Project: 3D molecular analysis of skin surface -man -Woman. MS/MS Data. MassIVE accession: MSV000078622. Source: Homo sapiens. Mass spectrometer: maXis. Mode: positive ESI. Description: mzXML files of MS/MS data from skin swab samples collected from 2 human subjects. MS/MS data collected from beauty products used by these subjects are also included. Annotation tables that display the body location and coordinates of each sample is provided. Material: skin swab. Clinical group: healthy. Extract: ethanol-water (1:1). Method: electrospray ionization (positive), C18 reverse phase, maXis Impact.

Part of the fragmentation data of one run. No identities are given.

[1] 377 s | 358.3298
107.0860; 262
123.0752; 156
126.8464; 111
161.1068; 151
184.0515; 271
190.9492; 142
220.1220; 156
233.2645; 138
250.8820; 164
269.2468; 209
270.2523; 142
271.2741; 53
273.7120; 84
275.1925; 156
278.7335; 231
303.1203; 129
315.1769; 351
315.9855; 196
319.2240; 102
333.2001; 102
349.7350; 196
350.6811; 173
353.6729; 36
356.1545; 489
356.2857; 209
356.3656; 107
358.3299; 1000

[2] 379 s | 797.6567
96.0905; 101
132.1011; 280
149.0968; 109
209.0667; 96
216.0628; 77
260.1014; 77
310.3009; 92
311.2904; 94
323.1979; 70
384.2674; 83
409.2127; 70
410.3231; 1000
411.3263; 252
412.3212; 85
413.3420; 64
414.2368; 70
435.3162; 77
440.3346; 64
465.2913; 72
467.2210; 72
468.2671; 66
499.8490; 99
559.1458; 88
584.3442; 81
608.4325; 66
733.0483; 64
783.4643; 140
795.5269; 116

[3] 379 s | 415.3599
123.0376; 211
133.1088; 256
184.0623; 241
191.8083; 236
227.1913; 191
236.1490; 146
237.2238; 141
262.0181; 156
276.1476; 246
282.2502; 181
285.2106; 271
295.2609; 583
297.7420; 216
322.0717; 312
335.2013; 206
340.9837; 281
353.9762; 161
355.3819; 206
357.1438; 146
359.1515; 176
360.6694; 186
363.6656; 221
373.1589; 286
392.2011; 171
395.7763; 151
408.4883; 151
410.0143; 146
415.3602; 1000

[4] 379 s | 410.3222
97.0704; 106
114.0927; 74
132.1022; 112
137.1297; 81
147.1130; 68
181.8895; 59
227.0802; 53
229.9657; 55
230.8902; 57
255.9738; 53
257.1310; 72
275.2090; 60
300.2923; 89
313.1402; 123
317.0158; 59
330.6833; 57
351.1209; 72
367.9214; 64
369.1412; 70
370.4569; 62
371.1660; 59
372.1598; 53
376.3452; 57
380.1543; 72
405.1642; 51
405.3365; 45
410.3232; 1000

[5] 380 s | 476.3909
129.0753; 279
138.0753; 250
190.1195; 215
256.9746; 279
259.0047; 215
276.9957; 314
284.2567; 227
319.9783; 244
322.0645; 244
323.1799; 297
351.1198; 471
351.1545; 209
353.1228; 291
365.1326; 250
369.1439; 814
370.1581; 326
387.1525; 453
388.1553; 215
389.1559; 209
392.1457; 250
405.1674; 535
410.1714; 587
412.1571; 227
428.1797; 372
429.2164; 279
457.3228; 262
459.1378; 215
476.3939; 1000

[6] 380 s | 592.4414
91.0485; 261
97.1018; 250
105.0688; 222
125.1328; 176
135.0748; 216
165.0924; 261
226.9453; 210
241.1887; 216
246.1535; 261
248.1310; 210
268.2925; 193
279.1290; 176
304.2128; 210
311.2884; 244
312.2884; 205
365.1282; 273
366.1863; 233
372.2058; 193
390.1892; 188
437.1993; 222
447.2570; 239
455.3245; 216
486.3995; 216
542.2195; 244
585.7690; 205
589.3054; 188
589.3550; 193
592.4405; 1000

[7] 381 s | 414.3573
105.0667; 71
125.0614; 86
134.0265; 78
157.0849; 130
183.0266; 110
247.1505; 61
256.0914; 127
281.2523; 69
283.0765; 108
287.1666; 108
288.1320; 113
295.2590; 123
296.2496; 86
296.2770; 78
335.1609; 110
357.1472; 76
373.1200; 71
374.0433; 110
394.2924; 64
395.3326; 86
402.6877; 61
404.4951; 118
411.3248; 91
412.2012; 78
412.3192; 74
412.3629; 83
412.6984; 83
414.3527; 1000

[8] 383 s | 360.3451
102.0848; 147
105.0323; 199
163.0761; 482
164.0783; 179
219.1392; 175
231.2194; 135
249.1944; 76
267.2594; 147
299.7985; 116
304.1530; 124
323.1934; 40
324.3191; 159
326.8751; 44
333.7225; 199
336.1376; 84
341.2805; 120
342.3322; 131
344.1361; 120
344.2986; 203
344.3503; 139
358.1403; 263
358.2910; 72
360.3456; 1000

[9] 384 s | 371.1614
106.0542; 267
109.1033; 151
121.0978; 97
230.1584; 306
245.1547; 165
272.1757; 184
279.2314; 97
283.0626; 189
285.1460; 214
310.3116; 238
315.2245; 151
327.0659; 257
329.1931; 121
333.1375; 68
333.2428; 63
335.1895; 248
351.9784; 107
352.3109; 170
353.2629; 228
369.2579; 121
369.3880; 199
371.1585; 1000

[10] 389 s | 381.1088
107.0878; 233
127.0816; 228
145.9466; 176
265.2072; 176
270.0134; 207
275.1755; 187
297.2299; 259
319.3550; 135
339.2064; 140
345.2086; 187
379.0910; 114
379.1492; 228
379.2499; 218
381.1066; 1000

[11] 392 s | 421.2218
136.0944; 53
141.1371; 52
160.9880; 63
177.0791; 43
201.9761; 56
241.1700; 65
263.1887; 49
266.1548; 85
267.1754; 28
278.1952; 77
282.2266; 32
309.1587; 50
339.0712; 29
340.8401; 35
341.0201; 31
341.2113; 49
341.2667; 1000
342.1016; 63
342.2688; 130
343.2719; 53
349.1989; 49
353.8524; 60
355.0627; 53
376.3875; 80
416.2603; 29
419.2219; 43
419.2611; 49
421.2247; 246

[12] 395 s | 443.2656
110.1120; 75
133.0844; 116
139.0734; 61
154.0958; 80
192.1143; 51
195.1196; 370
222.9659; 49
255.9673; 49
257.0639; 71
257.2358; 51
257.2530; 58
258.2460; 51
260.1013; 55
301.2656; 64
302.2925; 51
319.2772; 54
335.1319; 54
336.3244; 52
345.1677; 62
363.3081; 1000
364.3098; 151
365.1357; 71
365.3114; 64
370.1618; 55
401.1330; 81
419.1642; 59
440.3677; 59
441.4167; 71

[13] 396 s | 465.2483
100.1038; 58
176.8964; 72
194.0641; 75
200.0234; 54
217.9861; 49
222.9778; 53
223.1353; 55
240.9815; 68
243.1957; 55
294.1807; 89
301.1688; 57
332.4119; 72
365.1263; 51
373.4201; 50
381.0394; 72
385.2891; 1000
386.2923; 359
387.2992; 68
401.1617; 62
406.1942; 57
419.1745; 51
423.1310; 58
424.1428; 50
424.1929; 58
437.2115; 55
442.1603; 68
442.1876; 60
463.3074; 82

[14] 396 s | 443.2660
133.0857; 184
171.0710; 81
177.1135; 91
187.1207; 87
195.1197; 182
196.1307; 65
207.1313; 75
215.1099; 79
233.0090; 69
245.9754; 71
256.2986; 101
274.0181; 101
275.2616; 75
277.0030; 77
319.2736; 87
324.9785; 85
325.8042; 83
351.7065; 89
363.3119; 1000
364.3116; 238
365.1493; 75
382.1591; 73
401.1795; 117
406.3427; 75
420.2046; 75
440.4094; 97
441.2034; 71
441.7052; 67

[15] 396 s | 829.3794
142.9399; 246
159.1045; 286
167.0983; 256
247.1036; 251
269.1842; 291
283.2620; 212
357.2324; 394
365.1433; 271
367.2877; 222
375.2415; 187
402.2606; 271
409.2285; 217
429.3688; 202
465.2094; 271
476.3251; 187
487.0272; 182
487.2285; 1000
488.2324; 217
504.2963; 212
505.3012; 197
549.0862; 236
587.3547; 187
648.2254; 236
825.5446; 286
825.5830; 236
826.4794; 246
827.5037; 212
829.3884; 532

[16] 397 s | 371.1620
132.0978; 51
135.0353; 56
137.1156; 76
155.0112; 58
201.9561; 48
215.7612; 74
226.2349; 99
227.1219; 87
257.8205; 53
261.1196; 82
273.7181; 62
283.2671; 112
284.2664; 72
285.2572; 92
319.3000; 86
327.2017; 110
328.1990; 176
329.1862; 51
334.0466; 77
334.1375; 76
345.2043; 120
346.2139; 109
355.2950; 56
356.3463; 90
369.1708; 211
369.2392; 58
369.2774; 58
371.1614; 1000

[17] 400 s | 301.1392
109.1032; 101
118.9933; 91
135.1114; 36
149.1353; 117
163.1465; 77
203.0917; 72
212.8008; 31
240.2431; 96
246.0842; 101
254.2532; 77
272.7735; 34
278.0353; 58
282.1491; 98
285.1593; 55
286.1618; 70
298.0916; 29
299.1509; 98
301.1411; 1000

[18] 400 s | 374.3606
126.0939; 54
134.8524; 54
171.0966; 52
200.9642; 100
221.0348; 56
225.2776; 76
230.2368; 65
238.8168; 77
239.0168; 49
245.1390; 88
272.8590; 46
283.2803; 113
291.1632; 73
291.7749; 59
305.2891; 54
309.0916; 63
313.1429; 54
336.9737; 62
338.3466; 83
339.3528; 65
356.3494; 88
357.3535; 49
363.6531; 46
372.1624; 122
372.2796; 54
372.2873; 57
372.3355; 147
374.3598; 1000

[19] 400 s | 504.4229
99.8946; 78
114.9465; 88
157.0647; 100
168.9736; 84
211.8177; 106
217.1402; 119
239.0537; 72
270.9587; 74
277.0107; 84
287.1964; 94
311.2983; 305
312.2996; 155
313.2697; 143
313.3049; 157
321.0429; 110
325.3474; 88
361.1562; 74
380.3252; 131
395.9177; 74
407.3506; 96
417.3851; 84
426.3214; 76
426.3624; 76
429.3312; 106
459.1494; 82
501.2458; 78
502.3220; 76
504.4251; 1000

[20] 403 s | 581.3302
131.0819; 85
149.1016; 111
153.0278; 82
153.0845; 111
171.1022; 92
186.1391; 138
209.1096; 123
281.2444; 101
285.1297; 106
301.1444; 104
302.1484; 128
306.1633; 77
347.2490; 85
349.1989; 87
366.1649; 92
378.2201; 89
393.7632; 85
444.3488; 97
451.1716; 94
469.0983; 106
469.1845; 99
469.3354; 99
547.4318; 92
548.8204; 89
575.3143; 82
578.3309; 87
579.3113; 114
581.3283; 1000

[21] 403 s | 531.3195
133.0828; 660
139.9456; 218
166.0861; 213
168.1058; 299
177.1111; 294
185.1249; 228
193.0479; 299
201.1396; 228
213.0481; 228
221.0856; 223
243.0220; 244
245.1520; 213
257.2411; 335
258.2524; 249
276.2003; 233
283.1722; 411
351.2177; 264
358.7213; 244
363.2100; 254
366.1709; 218
378.0188; 218
387.2772; 254
440.3301; 269
442.4376; 249
443.1999; 208
451.3631; 1000
452.3661; 919
529.2190; 233

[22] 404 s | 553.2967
146.1055; 68
199.0899; 79
249.9590; 117
257.7888; 95
295.1476; 86
305.1646; 73
308.2460; 81
327.2104; 126
349.1394; 68
360.7674; 134
371.1696; 84
372.1673; 88
394.6997; 79
411.3249; 93
414.9862; 77
448.2592; 73
469.8875; 70
473.3431; 1000
474.3505; 443
474.9187; 57
475.3471; 88
476.8769; 57
509.1428; 66
532.2545; 55
542.5159; 66
551.2992; 101
551.3547; 207
551.6123; 119

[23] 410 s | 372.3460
88.0762; 30
95.0852; 24
106.0883; 51
175.8787; 26
192.2439; 37
208.7759; 26
217.1905; 37
220.9998; 35
223.2305; 26
259.7739; 30
265.0843; 27
267.3087; 30
270.0787; 24
291.3371; 30
294.2558; 28
305.1576; 32
307.7674; 37
311.2929; 114
312.2972; 60
323.1618; 28
325.3276; 51
326.3253; 30
340.2377; 30
357.3580; 26
360.1855; 29
366.1100; 26
370.3863; 152
372.3452; 1000

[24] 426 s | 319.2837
133.0978; 939
139.9736; 151
151.0955; 1000
152.1007; 636
169.1988; 530
216.9995; 515
232.1738; 712
277.1996; 439
283.2569; 318
303.2166; 682
317.1285; 712

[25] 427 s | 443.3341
89.8822; 75
103.9677; 42
139.9547; 57
166.0858; 65
192.1084; 46
197.1313; 60
232.9447; 43
249.1410; 46
269.1859; 49
275.8690; 49
299.1750; 73
299.2611; 99
325.3044; 86
326.3100; 72
328.7021; 41
348.2579; 53
376.7498; 44
385.1667; 59
399.1163; 42
405.2232; 58
406.3860; 46
407.4018; 47
407.9121; 51
408.3303; 42
425.3333; 46
438.8895; 55
441.3949; 47
443.3341; 1000

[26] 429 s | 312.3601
105.0318; 106
134.1461; 60
143.1015; 84
145.9993; 122
161.9892; 96
191.1742; 98
257.0281; 40
270.1762; 86
290.1757; 98
303.3654; 62
310.2087; 116
312.3606; 1000

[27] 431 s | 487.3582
77.0414; 48
157.1345; 59
175.0083; 41
177.0072; 53
195.1076; 50
269.2185; 38
281.1870; 49
286.2224; 44
311.2754; 43
314.9488; 50
354.3423; 49
364.7470; 44
369.2310; 43
376.1280; 44
377.2019; 41
409.1390; 39
410.0333; 60
411.1020; 63
414.3895; 56
424.1788; 43
425.2986; 74
447.1422; 39
453.2785; 41
468.3174; 48
477.5411; 42
485.2094; 42
485.3093; 43
487.3588; 1000

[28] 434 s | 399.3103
142.8400; 59
162.8875; 64
166.0860; 82
237.1163; 61
263.0369; 78
265.0032; 80
266.9899; 73
271.9857; 56
283.2573; 167
306.7869; 70
310.3040; 57
311.2906; 125
312.2495; 87
312.2987; 57
339.2434; 71
348.9162; 85
353.7025; 85
356.7072; 52
359.3850; 92
365.2383; 77
377.0248; 63
387.3045; 61
390.2321; 66
395.8630; 73
396.3735; 52
397.2185; 52
397.7582; 75
399.3063; 1000

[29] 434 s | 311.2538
125.9556; 260
149.0602; 201
160.9854; 247
163.8212; 224
173.1153; 164
180.9618; 110
181.9833; 173
200.8010; 205
262.7593; 146
265.0777; 169
265.2365; 205
269.1896; 247
272.0546; 169
280.7238; 260
284.0585; 196
290.1627; 242
294.1328; 228
309.2307; 201
311.2564; 1000

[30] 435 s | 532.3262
102.0891; 328
103.0990; 108
125.1014; 89
187.0824; 158
192.1858; 128
227.1279; 118
228.2872; 126
231.1409; 126
261.0970; 99
273.1355; 113
284.3032; 143
311.2955; 212
312.2969; 123
318.1965; 86
337.2627; 96
338.8326; 118
345.2264; 116
350.7997; 121
413.7986; 86
417.0643; 99
421.0573; 99
517.4484; 126
526.6711; 108
529.0215; 106
529.3723; 177
530.0245; 155
530.3041; 101
532.3256; 1000

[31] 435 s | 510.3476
99.0431; 112
168.0772; 93
185.1274; 95
226.0762; 86
227.1669; 110
231.1470; 88
244.0769; 115
245.1611; 90
262.0981; 79
297.2334; 130
303.1821; 101
303.7855; 123
311.2917; 465
312.2987; 86
326.4041; 97
335.2954; 112
387.9586; 130
430.3827; 242
433.3160; 128
442.1776; 77
473.3579; 99
476.2116; 93
478.3640; 88
480.5605; 81
489.4102; 79
496.3255; 101
507.3743; 88
510.3446; 1000

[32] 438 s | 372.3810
101.0621; 143
283.2610; 167
307.2198; 147
310.3605; 109
311.3058; 178
312.2850; 182
323.8961; 85
350.2303; 163
354.3059; 155
354.3726; 516
355.3817; 143
356.6964; 70
369.4005; 58
370.3000; 182
370.3726; 279
372.3779; 1000

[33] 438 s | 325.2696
118.8353; 370
155.1751; 266
207.1830; 221
257.0928; 260
267.2700; 247
285.2611; 312
286.2873; 305
306.2785; 214
307.2672; 435
308.2567; 299
310.2974; 260
323.2659; 214
323.3554; 136
325.2703; 1000

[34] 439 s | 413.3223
129.9383; 197
147.8721; 145
151.0646; 347
192.0510; 260
253.2141; 208
255.0417; 249
274.1831; 231
283.2477; 150
310.0205; 272
310.3080; 237
311.2980; 1000
312.2956; 532
313.3094; 202
315.0734; 231
315.1759; 254
323.8316; 197
328.3134; 249
343.2957; 162
354.3359; 260
378.7587; 220
383.1602; 260
395.3212; 162
406.2628; 173
410.0467; 162
411.1881; 191
411.3146; 306
411.4101; 231
413.3206; 561

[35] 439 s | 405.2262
89.9486; 28
111.0415; 40
150.1317; 77
153.9430; 66
154.1554; 47
171.0765; 56
180.1492; 65
225.0546; 98
237.1598; 66
283.2613; 70
293.2330; 65
295.9592; 47
308.3654; 73
322.6904; 35
325.2698; 1000
326.2002; 38
326.2750; 220
329.2449; 44
338.1013; 77
338.1599; 40
340.0916; 45
363.1955; 56
372.2448; 91
375.6974; 119
403.2602; 66
403.3629; 112
403.3959; 66
405.2258; 129

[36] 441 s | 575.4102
107.0489; 59
135.1090; 58
142.9377; 83
157.1026; 67
183.2020; 56
185.1251; 74
213.1617; 56
215.1453; 52
235.1287; 55
263.1213; 58
281.1447; 59
303.1863; 67
311.0729; 89
321.2865; 67
325.1655; 59
326.2179; 85
337.0987; 50
345.1977; 50
365.1538; 91
397.3475; 224
398.3585; 62
409.1445; 59
413.3786; 53
415.3437; 67
504.4254; 65
561.4310; 55
573.3766; 59
575.4121; 1000

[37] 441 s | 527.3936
97.9609; 683
159.1123; 917
177.1032; 733
223.1505; 733
232.2109; 633
271.1628; 767
283.1774; 700
296.1268; 533
309.1871; 617
327.2073; 883
337.1941; 667
391.2636; 650
411.3214; 633
415.1976; 550
451.3244; 1000
452.3186; 550
454.1322; 600
467.1869; 617
482.7633; 667
490.6628; 667
502.3711; 750
509.3950; 800
510.3928; 583
511.3645; 533
511.4050; 533
524.3363; 550
525.2879; 667
525.8505; 617

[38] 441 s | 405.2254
105.0668; 260
133.0882; 299
167.1654; 227
204.8263; 156
262.8243; 318
267.1660; 266
292.2010; 370
293.1272; 214
313.3025; 240
324.1649; 162
325.2672; 1000
326.2682; 214
327.2830; 188
338.1048; 312
341.1786; 162
360.3144; 208
363.1990; 182
367.2500; 221
403.2823; 266
405.2206; 260

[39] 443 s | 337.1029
79.9865; 159
88.9862; 126
123.0505; 133
179.0627; 174
189.1651; 122
226.2136; 130
267.1552; 178
272.8786; 141
291.0001; 122
302.0495; 104
335.1456; 67
335.1772; 156
337.1052; 1000

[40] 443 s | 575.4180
229.1146; 85
238.9090; 148
256.1673; 106
273.1714; 70
286.1617; 93
303.2129; 141
338.0852; 80
353.2303; 88
357.2216; 75
365.1158; 101
366.1243; 43
372.2431; 113
375.2753; 65
451.3185; 70
489.3435; 60
496.3958; 93
505.5371; 88
507.3019; 85
533.1398; 60
533.2960; 80
537.3670; 58
544.3240; 85
572.4520; 40
573.1332; 80
573.2333; 128
573.3563; 98
573.8292; 60
575.4123; 1000

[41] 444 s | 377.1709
79.0564; 121
109.0968; 132
187.1445; 167
223.1851; 140
232.0521; 132
243.0738; 160
255.1455; 183
264.1153; 121
273.1513; 156
334.1548; 167
335.9473; 35
361.2389; 156
372.9766; 54
374.3694; 70
375.2263; 113
375.3135; 97
377.1695; 1000

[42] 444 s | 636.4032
267.1484; 111
295.2321; 134
303.0324; 126
307.2114; 126
309.1751; 131
310.2855; 106
311.2926; 108
352.2692; 131
435.7505; 101
449.7549; 178
472.2186; 103
480.3151; 103
539.7313; 111
547.3647; 119
567.3531; 111
570.3732; 103
570.8810; 134
595.8536; 106
608.7736; 162
608.9603; 142
609.1273; 193
623.9384; 139
633.2000; 144
633.4146; 193
633.9259; 353
634.4254; 129
634.8337; 131
636.4047; 1000

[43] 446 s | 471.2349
123.0371; 57
141.9252; 33
142.9385; 106
144.9142; 51
144.9358; 42
178.7937; 43
179.1398; 63
200.0650; 35
224.1496; 45
233.0751; 51
303.1746; 45
303.2162; 58
306.1937; 37
347.2470; 46
370.2755; 63
371.3103; 49
383.2443; 42
396.1272; 39
397.4435; 45
409.3037; 37
412.3132; 37
419.9544; 35
447.2049; 53
450.3588; 41
451.3985; 34
459.0253; 59
469.3036; 45
471.2350; 1000

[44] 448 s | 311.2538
142.0818; 60
142.9324; 57
165.1661; 102
237.9225; 105
255.0026; 30
258.8662; 50
261.2124; 120
267.7964; 80
269.9668; 73
273.9647; 33
287.1895; 85
293.8830; 38
309.1579; 100
311.2549; 1000

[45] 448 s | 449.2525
148.0144; 110
209.0947; 165
222.9712; 141
243.9359; 157
259.0295; 157
337.2549; 157
368.0844; 63
369.2948; 1000
369.3494; 114
369.8201; 59
370.2979; 165
371.2990; 118
373.7807; 55
401.3259; 173
429.3512; 122
431.3537; 98
447.3005; 255
447.3651; 98
447.4114; 90
449.2592; 463

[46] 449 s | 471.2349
133.0877; 142
142.9424; 159
159.9941; 165
188.1071; 152
195.1195; 275
202.0547; 123
222.1517; 159
254.1547; 159
276.1512; 181
295.1913; 129
317.0290; 94
326.1376; 123
337.2403; 107
362.2121; 184
386.1646; 126
390.4318; 110
391.2802; 110
391.3354; 459
392.3448; 100
411.0009; 110
429.2893; 133
433.3361; 91
445.4139; 100
451.3226; 120
458.3094; 113
463.2526; 136
469.3299; 133
471.2354; 1000

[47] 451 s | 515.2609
142.9340; 57
147.1152; 39
183.9620; 40
275.2548; 41
282.1193; 40
295.2191; 39
296.8835; 49
343.7377; 36
376.1400; 35
411.3228; 48
429.1828; 39
435.3631; 37
436.1879; 42
436.2835; 48
464.2435; 39
466.3257; 45
481.2546; 59
482.3097; 174
482.8153; 190
483.3078; 77
483.8035; 48
489.9741; 35
490.2986; 76
491.3143; 37
493.3856; 35
512.3103; 50
512.8282; 54
515.2625; 1000

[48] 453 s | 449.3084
182.8352; 272
188.1446; 290
210.1702; 308
232.1848; 609
276.2185; 308
287.2338; 314
298.2328; 254
334.2778; 249
340.2658; 284
340.2899; 331
351.2741; 308
351.7818; 491
352.3303; 284
352.8364; 314
395.7220; 260
405.3869; 302
416.3679; 1000
416.8710; 468
424.3485; 254
429.3454; 314
438.4104; 521
438.9324; 266
439.9527; 314
446.3621; 485
446.3780; 254
446.3858; 308
446.8730; 456
447.3711; 426

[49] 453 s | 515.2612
113.0861; 326
126.0231; 348
133.1169; 574
142.9730; 504
233.1698; 340
239.1985; 270
239.2158; 284
245.2093; 255
261.1744; 340
264.1812; 277
285.3449; 262
303.2533; 348
376.9120; 433
391.4293; 291
393.3496; 348
408.2174; 291
432.3078; 312
434.4544; 298
434.9026; 355
435.4726; 851
435.5172; 312
436.4667; 468
438.4842; 277
482.4288; 1000
482.9258; 284
512.4354; 340
513.4585; 277
513.4870; 319

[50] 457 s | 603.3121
142.9372; 70
144.9289; 53
152.0345; 85
193.0366; 111
239.0828; 57
243.1241; 52
266.1187; 69
285.2735; 53
287.1360; 53
287.1596; 54
293.2014; 50
345.9183; 54
392.2711; 56
423.1755; 58
461.2677; 54
483.3685; 93
500.3288; 61
503.2714; 61
523.4094; 126
524.3934; 62
524.4069; 52
575.4282; 52
581.3015; 58
585.3298; 60
591.6840; 58
601.3041; 52
601.3480; 53
603.3144; 1000

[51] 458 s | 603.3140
127.1510; 87
142.9372; 212
219.0891; 70
221.1346; 91
233.0997; 84
239.0860; 84
265.1100; 84
285.2804; 120
327.2159; 108
329.2987; 82
329.3266; 108
365.1563; 99
398.8976; 72
464.1744; 70
483.3260; 79
483.3592; 130
497.3233; 86
499.3441; 72
501.3350; 72
519.1835; 89
523.4222; 272
523.4871; 72
524.4282; 110
577.6883; 94
585.0308; 81
599.8159; 77
601.2206; 92
603.3143; 1000
